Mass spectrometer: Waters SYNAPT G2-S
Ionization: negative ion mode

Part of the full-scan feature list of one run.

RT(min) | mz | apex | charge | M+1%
5.91 | 407.173 | 1.1e3 | - | -
5.91 | 242.140 | 1.1e3 | - | -
5.91 | 318.138 | 9.6e2 | - | -
5.91 | 227.129 | 6.6e2 | - | -
5.91 | 399.165 | 6.5e2 | - | -
5.91 | 359.020 | 6.4e2 | - | -
5.91 | 429.176 | 6.0e2 | - | -
5.91 | 397.188 | 5.6e2 | - | -
5.91 | 218.979 | 5.3e2 | - | -
5.91 | 397.149 | 5.2e2 | - | -
5.91 | 258.038 | 3.7e2 | - | -
5.91 | 163.040 | 3.0e2 | - | -
5.91 | 493.135 | 2.4e2 | - | -
5.92 | 427.161 | 3.2e3 | - | -
5.92 | 269.045 | 1.9e3 | 1 | 15
5.92 | 373.187 | 1.9e3 | 1 | 19
5.92 | 281.103 | 1.3e3 | - | -
5.92 | 362.163 | 1.2e3 | - | -
5.92 | 547.017 | 7.6e2 | - | -
5.92 | 339.037 | 6.6e2 | - | -
5.92 | 419.191 | 5.8e2 | - | -
5.92 | 549.034 | 5.1e2 | - | -
5.92 | 357.005 | 4.7e2 | - | -
5.92 | 325.094 | 4.1e2 | - | -
5.92 | 181.123 | 3.2e2 | - | -
5.92 | 165.075 | 3.0e2 | - | -
5.92 | 336.148 | 3.0e2 | - | -
5.92 | 511.055 | 2.8e2 | - | -
5.92 | 225.101 | 2.5e2 | - | -
5.92 | 395.080 | 2.5e2 | - | -
5.94 | 303.217 | 3.4e3 | - | -
5.94 | 383.044 | 2.2e3 | 1 | 21
5.94 | 429.213 | 2.0e3 | 1 | 32
5.94 | 239.069 | 1.6e3 | - | -
5.94 | 463.162 | 1.0e3 | - | -
5.94 | 359.169 | 1.0e3 | - | -
5.94 | 443.192 | 8.7e2 | - | -
5.94 | 529.066 | 8.7e2 | - | -
5.94 | 425.183 | 8.1e2 | - | -
5.94 | 417.213 | 6.9e2 | - | -
5.94 | 345.154 | 6.5e2 | - | -
5.94 | 301.038 | 5.6e2 | - | -
5.94 | 301.146 | 4.7e2 | - | -
5.94 | 559.114 | 4.6e2 | - | -
5.94 | 509.040 | 4.6e2 | - | -
5.94 | 409.151 | 3.6e2 | - | -
5.94 | 321.044 | 3.4e2 | - | -
5.94 | 519.057 | 3.0e2 | - | -
5.94 | 262.013 | 2.4e2 | - | -
5.96 | 455.096 | 4.1e3 | - | -
5.96 | 175.024 | 3.3e3 | - | -
5.96 | 267.123 | 2.8e3 | 1 | 23
5.96 | 291.145 | 2.4e3 | - | -
5.96 | 497.076 | 2.1e3 | 1 | 18
5.96 | 155.107 | 2.1e3 | - | -
5.96 | 113.024 | 1.7e3 | - | -
5.96 | 240.124 | 1.5e3 | - | -
5.96 | 299.057 | 1.3e3 | - | -
5.96 | 677.304 | 1.1e3 | - | -
5.96 | 183.102 | 1.0e3 | - | -
5.96 | 285.040 | 9.0e2 | - | -
5.96 | 363.182 | 8.3e2 | - | -
5.96 | 229.144 | 8.0e2 | - | -
5.96 | 397.060 | 7.9e2 | - | -
5.96 | 359.173 | 7.0e2 | - | -
5.96 | 193.035 | 5.9e2 | - | -
5.96 | 244.998 | 4.0e2 | - | -
5.96 | 284.035 | 3.9e2 | - | -
5.96 | 273.044 | 3.5e2 | - | -
5.96 | 292.120 | 3.2e2 | - | -
5.96 | 297.136 | 2.9e2 | - | -
5.96 | 293.007 | 2.8e2 | - | -
5.96 | 385.223 | 2.5e2 | - | -
5.96 | 335.149 | 2.2e2 | - | -
5.98 | 481.162 | 2.5e3 | - | -
5.98 | 589.115 | 1.5e3 | - | -
5.98 | 403.162 | 1.3e3 | - | -
5.98 | 416.194 | 1.2e3 | - | -
5.98 | 508.223 | 1.0e3 | - | -
5.98 | 401.182 | 8.7e2 | 1 | 32
5.98 | 232.994 | 8.5e2 | - | -
5.98 | 261.007 | 4.9e2 | - | -
5.98 | 443.229 | 4.9e2 | - | -
5.98 | 555.119 | 3.7e2 | - | -
5.98 | 669.308 | 2.9e2 | - | -
5.98 | 395.030 | 2.8e2 | - | -
5.98 | 279.159 | 2.4e2 | - | -
5.99 | 413.182 | 1.6e3 | 1 | 24
5.99 | 285.171 | 1.1e3 | - | -
5.99 | 267.161 | 8.4e2 | - | -
5.99 | 268.157 | 8.1e2 | - | -
5.99 | 217.017 | 5.9e2 | - | -
5.99 | 221.116 | 4.0e2 | - | -
5.99 | 121.029 | 3.5e2 | - | -
5.99 | 445.171 | 2.8e2 | - | -
5.99 | 383.207 | 2.4e2 | - | -
6.01 | 198.113 | 3.7e3 | - | -
6.01 | 463.125 | 3.7e3 | - | -
6.01 | 415.198 | 1.6e3 | - | -
6.01 | 404.174 | 1.5e3 | - | -
6.01 | 200.129 | 1.3e3 | - | -
6.01 | 364.997 | 1.3e3 | - | -
6.01 | 284.150 | 1.1e3 | - | -
6.01 | 229.017 | 1.1e3 | - | -
6.01 | 371.135 | 1.1e3 | 1 | 31
6.01 | 197.155 | 1.1e3 | - | -
6.01 | 409.187 | 1.0e3 | - | -
6.01 | 269.139 | 8.3e2 | - | -
6.01 | 461.110 | 7.0e2 | - | -
6.01 | 535.051 | 5.0e2 | - | -
6.01 | 350.005 | 4.8e2 | - | -
6.01 | 280.974 | 4.2e2 | - | -
6.01 | 311.149 | 3.4e2 | - | -
6.01 | 277.001 | 3.4e2 | - | -
6.03 | 513.071 | 3.9e3 | 1 | 26
6.03 | 258.992 | 3.2e3 | 1 | 16
6.03 | 199.007 | 3.0e3 | 1 | 12
6.03 | 281.139 | 2.2e3 | - | -
6.03 | 445.246 | 1.3e3 | - | -
6.03 | 199.097 | 9.7e2 | - | -
6.03 | 377.181 | 8.0e2 | - | -
6.03 | 270.171 | 7.5e2 | - | -
6.03 | 119.050 | 7.0e2 | - | -
6.03 | 283.155 | 6.9e2 | - | -
6.03 | 299.187 | 5.2e2 | - | -
6.03 | 412.206 | 5.1e2 | - | -
6.03 | 379.035 | 4.9e2 | - | -
6.03 | 332.154 | 4.6e2 | - | -
6.03 | 263.129 | 4.5e2 | - | -
6.03 | 162.023 | 4.3e2 | - | -
6.03 | 441.214 | 3.3e2 | - | -
6.03 | 406.188 | 2.9e2 | - | -
6.04 | 457.206 | 1.3e3 | - | -
6.04 | 375.203 | 1.2e3 | - | -
6.04 | 385.187 | 9.8e2 | - | -
6.04 | 459.224 | 8.1e2 | - | -
6.04 | 407.008 | 7.8e2 | - | -
6.07 | 387.166 | 3.1e3 | - | -
6.07 | 388.173 | 1.6e3 | - | -
6.07 | 475.088 | 1.3e3 | - | -
6.09 | 434.963 | 1.3e3 | - | -
6.09 | 434.838 | 1.3e3 | - | -
6.09 | 507.152 | 1.1e3 | - | -
6.09 | 435.162 | 9.9e2 | - | -
6.09 | 434.976 | 9.8e2 | - | -
6.09 | 339.031 | 3.9e2 | - | -
6.11 | 213.112 | 2.4e3 | - | -
6.11 | 438.800 | 1.9e3 | - | -
6.11 | 438.942 | 1.9e3 | - | -
6.11 | 438.956 | 1.8e3 | 2 | 58
6.11 | 435.074 | 1.6e3 | - | -
6.11 | 438.042 | 1.0e3 | - | -
6.11 | 438.831 | 9.5e2 | 2 | 89
6.11 | 438.670 | 9.0e2 | - | -
6.11 | 684.598 | 8.0e2 | - | -
6.11 | 439.229 | 7.7e2 | - | -
6.11 | 689.789 | 6.8e2 | 3 | 71
6.11 | 437.714 | 6.2e2 | - | -
6.11 | 909.223 | 5.8e2 | 3 | 161
6.11 | 438.011 | 5.6e2 | - | -
6.11 | 688.932 | 4.8e2 | - | -
6.11 | 437.629 | 4.0e2 | - | -
6.12 | 439.173 | 2.1e3 | - | -
6.12 | 438.965 | 2.0e3 | 2 | 49
6.12 | 438.984 | 1.7e3 | 3 | 92
6.12 | 439.024 | 1.4e3 | - | -
6.12 | 909.494 | 1.1e3 | - | -
6.12 | 690.302 | 1.1e3 | - | -
6.12 | 438.597 | 1.1e3 | - | -
6.12 | 689.855 | 1.0e3 | 2 | 95
6.12 | 909.299 | 9.9e2 | 2 | 88
6.12 | 690.152 | 9.2e2 | - | -
6.12 | 909.370 | 9.0e2 | - | -
6.12 | 690.090 | 8.7e2 | - | -
6.12 | 437.834 | 8.7e2 | - | -
6.12 | 438.767 | 8.5e2 | - | -
6.12 | 690.016 | 8.1e2 | - | -
6.12 | 909.101 | 7.9e2 | 2 | 75
6.12 | 437.784 | 6.7e2 | - | -
6.12 | 437.667 | 6.6e2 | - | -
6.12 | 910.325 | 4.4e2 | - | -
6.14 | 439.104 | 2.0e3 | - | -
6.14 | 439.044 | 1.8e3 | 3 | 63
6.14 | 439.192 | 1.5e3 | - | -
6.14 | 439.160 | 1.4e3 | - | -
6.14 | 439.213 | 1.3e3 | - | -
6.14 | 438.925 | 1.3e3 | 3 | 63
6.14 | 437.801 | 1.2e3 | - | -
6.14 | 439.121 | 1.2e3 | 3 | 92
6.14 | 437.725 | 9.5e2 | - | -
6.14 | 438.023 | 9.5e2 | - | -
6.14 | 909.858 | 9.5e2 | - | -
6.14 | 909.981 | 9.3e2 | - | -
6.14 | 438.524 | 8.9e2 | - | -
6.14 | 438.246 | 8.3e2 | - | -
6.14 | 437.859 | 8.2e2 | - | -
6.14 | 909.573 | 8.0e2 | - | -
6.14 | 437.986 | 7.6e2 | - | -
6.14 | 689.769 | 7.4e2 | - | -
6.14 | 690.043 | 7.2e2 | - | -
6.14 | 909.200 | 7.0e2 | 1 | 85
6.14 | 438.200 | 6.8e2 | - | -
6.14 | 689.981 | 6.4e2 | - | -
6.14 | 437.906 | 6.1e2 | - | -
6.14 | 438.142 | 6.0e2 | - | -
6.14 | 439.393 | 5.8e2 | - | -
6.14 | 437.896 | 5.4e2 | 3 | 69
6.14 | 910.170 | 5.4e2 | - | -
6.14 | 684.976 | 4.8e2 | - | -
6.16 | 402.170 | 2.3e3 | - | -
6.16 | 439.082 | 1.6e3 | - | -
6.16 | 439.068 | 1.1e3 | - | -
6.16 | 438.156 | 1.1e3 | - | -
6.16 | 438.708 | 1.0e3 | - | -
6.16 | 439.283 | 9.6e2 | - | -
6.16 | 439.246 | 9.4e2 | - | -
6.16 | 909.717 | 8.8e2 | - | -
6.16 | 438.759 | 8.7e2 | 3 | 131
6.16 | 439.348 | 8.3e2 | - | -
6.16 | 690.201 | 8.2e2 | - | -
6.16 | 438.067 | 7.4e2 | - | -
6.16 | 689.877 | 6.5e2 | - | -
6.16 | 689.097 | 4.2e2 | - | -
6.18 | 690.257 | 8.5e2 | - | -
6.18 | 909.434 | 7.0e2 | - | -
6.18 | 388.205 | 5.4e2 | - | -
6.19 | 698.307 | 2.7e3 | 2 | 62
6.19 | 431.229 | 1.8e3 | - | -
6.19 | 359.171 | 1.2e3 | - | -
6.19 | 273.170 | 1.1e3 | - | -
6.19 | 460.165 | 5.3e2 | - | -
6.19 | 690.315 | 4.3e2 | - | -
6.21 | 201.112 | 3.0e3 | - | -
6.21 | 381.158 | 2.7e3 | - | -
6.21 | 495.224 | 1.1e3 | - | -
6.21 | 339.045 | 6.7e2 | - | -
6.21 | 676.310 | 6.1e2 | - | -
6.21 | 459.219 | 5.4e2 | - | -
6.21 | 386.164 | 4.5e2 | - | -
6.21 | 445.206 | 4.0e2 | - | -
6.23 | 387.166 | 2.9e3 | - | -
6.23 | 557.133 | 7.2e2 | - | -
6.26 | 210.113 | 2.5e3 | - | -
6.26 | 411.202 | 1.6e3 | - | -
6.26 | 162.022 | 1.1e3 | - | -
6.26 | 419.227 | 1.0e3 | - | -
6.26 | 347.170 | 8.2e2 | - | -
6.27 | 475.124 | 2.2e3 | - | -
6.27 | 489.067 | 2.1e3 | - | -
6.27 | 165.019 | 1.8e3 | - | -
6.27 | 367.049 | 1.5e3 | - | -
6.27 | 348.148 | 1.4e3 | - | -
6.27 | 255.160 | 1.2e3 | - | -
6.27 | 425.181 | 1.0e3 | - | -
6.27 | 217.017 | 8.8e2 | - | -
6.27 | 461.239 | 4.9e2 | - | -
6.27 | 229.143 | 4.5e2 | - | -
6.27 | 344.154 | 4.2e2 | - | -
6.29 | 371.131 | 3.0e3 | - | -
6.29 | 399.166 | 1.5e3 | - | -
6.29 | 413.181 | 7.5e2 | - | -
6.29 | 344.153 | 5.2e2 | - | -
6.29 | 445.243 | 5.0e2 | - | -
6.29 | 393.158 | 3.3e2 | - | -
6.31 | 429.175 | 4.0e3 | - | -
6.31 | 411.165 | 1.8e3 | - | -
6.31 | 423.128 | 1.5e3 | - | -
6.31 | 385.186 | 1.3e3 | - | -
6.31 | 409.187 | 8.8e2 | - | -
6.31 | 427.162 | 4.7e2 | - | -
6.31 | 187.007 | 3.0e2 | - | -
6.32 | 200.128 | 3.7e3 | - | -
6.32 | 473.071 | 3.0e3 | - | -
6.32 | 375.201 | 2.2e3 | - | -
6.32 | 212.128 | 2.2e3 | - | -
6.32 | 196.097 | 1.8e3 | - | -
6.32 | 271.154 | 1.6e3 | - | -
6.32 | 558.136 | 5.5e2 | - | -
6.32 | 426.163 | 5.0e2 | - | -
6.32 | 353.033 | 4.9e2 | - | -
6.32 | 381.028 | 4.8e2 | - | -
6.32 | 361.186 | 4.5e2 | - | -
6.32 | 341.123 | 4.4e2 | - | -
6.32 | 181.053 | 4.2e2 | - | -
6.32 | 392.992 | 3.7e2 | - | -
6.32 | 383.205 | 3.4e2 | - | -
6.32 | 315.181 | 2.3e2 | - | -
6.34 | 282.134 | 2.6e3 | - | -
6.34 | 297.170 | 1.9e3 | - | -
6.34 | 349.164 | 1.2e3 | 1 | 28
6.34 | 406.135 | 9.8e2 | - | -
6.34 | 407.172 | 8.1e2 | - | -
6.34 | 407.134 | 7.7e2 | - | -
6.34 | 403.196 | 3.6e2 | - | -
6.34 | 529.064 | 3.5e2 | - | -
6.34 | 443.229 | 3.3e2 | - | -
6.36 | 175.024 | 4.2e3 | - | -
6.36 | 113.024 | 3.7e3 | - | -
6.36 | 393.065 | 2.1e3 | 1 | 26
6.36 | 155.107 | 1.7e3 | - | -
6.36 | 455.192 | 1.7e3 | - | -
6.36 | 193.035 | 1.2e3 | - | -
6.36 | 352.122 | 1.0e3 | - | -
6.36 | 359.170 | 9.5e2 | - | -
6.36 | 541.029 | 7.2e2 | - | -
6.36 | 240.123 | 6.7e2 | - | -
6.36 | 399.201 | 6.7e2 | - | -
6.36 | 199.996 | 5.6e2 | - | -
6.38 | 304.122 | 2.9e3 | - | -
6.38 | 215.128 | 1.4e3 | - | -
6.38 | 459.223 | 7.5e2 | - | -
6.38 | 299.185 | 5.2e2 | - | -
6.38 | 215.001 | 3.6e2 | - | -
6.38 | 458.217 | 3.2e2 | - | -
6.38 | 263.129 | 3.2e2 | - | -
6.39 | 483.184 | 2.9e3 | - | -
6.39 | 367.012 | 2.6e3 | 1 | 19
6.39 | 737.247 | 2.6e3 | - | -
6.39 | 457.208 | 2.1e3 | - | -
6.39 | 292.121 | 1.8e3 | - | -
6.39 | 759.228 | 1.7e3 | - | -
6.39 | 249.115 | 1.3e3 | - | -
6.39 | 437.179 | 9.1e2 | - | -
6.39 | 389.180 | 8.3e2 | - | -
6.39 | 543.045 | 4.8e2 | - | -
6.39 | 283.155 | 3.6e2 | - | -
6.41 | 356.153 | 3.3e3 | 1 | 19
6.41 | 270.171 | 1.8e3 | - | -
6.41 | 135.044 | 1.5e3 | - | -
6.41 | 375.202 | 1.0e3 | - | -
6.41 | 367.175 | 8.2e2 | - | -
6.41 | 321.690 | 7.9e2 | - | -
6.41 | 119.050 | 7.8e2 | - | -
6.41 | 163.039 | 7.0e2 | - | -
6.41 | 416.995 | 4.4e2 | - | -
6.41 | 389.217 | 4.2e2 | - | -
6.41 | 359.019 | 4.0e2 | - | -
6.41 | 321.549 | 3.6e2 | - | -
6.44 | 161.100 | 3.6e3 | - | -
6.44 | 461.109 | 3.3e3 | - | -
6.44 | 681.071 | 9.5e2 | - | -
6.44 | 321.702 | 5.4e2 | - | -
6.44 | 321.755 | 5.0e2 | - | -
6.44 | 321.663 | 4.7e2 | - | -
6.44 | 321.014 | 3.7e2 | - | -
6.44 | 395.008 | 2.9e2 | - | -
6.46 | 283.060 | 3.3e3 | - | -
6.46 | 364.180 | 2.1e3 | - | -
6.46 | 121.029 | 1.8e3 | - | -
6.46 | 475.088 | 8.0e2 | - | -
6.46 | 267.123 | 7.5e2 | - | -
6.46 | 507.072 | 6.6e2 | - | -
6.46 | 297.040 | 6.0e2 | - | -
6.46 | 527.046 | 5.1e2 | - | -
6.46 | 321.068 | 5.1e2 | - | -
6.46 | 321.604 | 4.4e2 | - | -
6.46 | 419.011 | 4.3e2 | - | -
6.46 | 433.242 | 3.8e2 | - | -
6.46 | 310.165 | 3.5e2 | - | -
6.46 | 423.165 | 2.3e2 | - | -
6.47 | 413.217 | 3.6e3 | 1 | 18
6.47 | 440.993 | 1.5e3 | 1 | 20
6.47 | 389.031 | 1.0e3 | - | -
6.47 | 470.184 | 9.0e2 | - | -
6.47 | 686.137 | 7.7e2 | - | -
6.47 | 309.134 | 5.2e2 | - | -
6.47 | 291.090 | 5.2e2 | - | -
6.47 | 321.743 | 4.6e2 | - | -
6.47 | 321.716 | 3.9e2 | - | -
6.47 | 389.221 | 3.4e2 | - | -
6.47 | 321.334 | 2.7e2 | - | -
6.49 | 696.311 | 4.2e3 | - | -
6.49 | 660.121 | 3.5e3 | 1 | 43
6.49 | 215.128 | 3.4e3 | - | -
6.49 | 495.223 | 2.0e3 | 1 | 35
6.49 | 401.000 | 1.9e3 | 1 | 18
6.49 | 681.051 | 1.7e3 | 1 | 34
6.49 | 674.136 | 1.5e3 | 1 | 25
6.49 | 688.153 | 1.4e3 | 1 | 40
6.49 | 359.000 | 1.3e3 | - | -
6.49 | 379.013 | 1.3e3 | 1 | 29
6.49 | 404.996 | 1.0e3 | - | -
6.49 | 299.055 | 9.3e2 | - | -
6.49 | 690.133 | 9.2e2 | 1 | 69
6.49 | 512.267 | 8.9e2 | - | -
6.49 | 321.679 | 7.6e2 | - | -
6.49 | 321.648 | 6.0e2 | - | -
6.49 | 418.226 | 4.9e2 | - | -
6.49 | 321.595 | 3.7e2 | - | -
6.49 | 179.882 | 3.4e2 | - | -
6.49 | 412.204 | 3.3e2 | - | -
6.49 | 378.159 | 3.0e2 | - | -
6.51 | 255.159 | 1.3e3 | - | -
6.51 | 388.180 | 6.9e2 | - | -
6.51 | 691.189 | 6.2e2 | - | -
6.51 | 313.166 | 4.4e2 | - | -
6.51 | 704.149 | 4.1e2 | - | -
6.51 | 321.734 | 4.0e2 | - | -
6.51 | 397.186 | 3.9e2 | - | -
6.51 | 649.194 | 3.7e2 | - | -
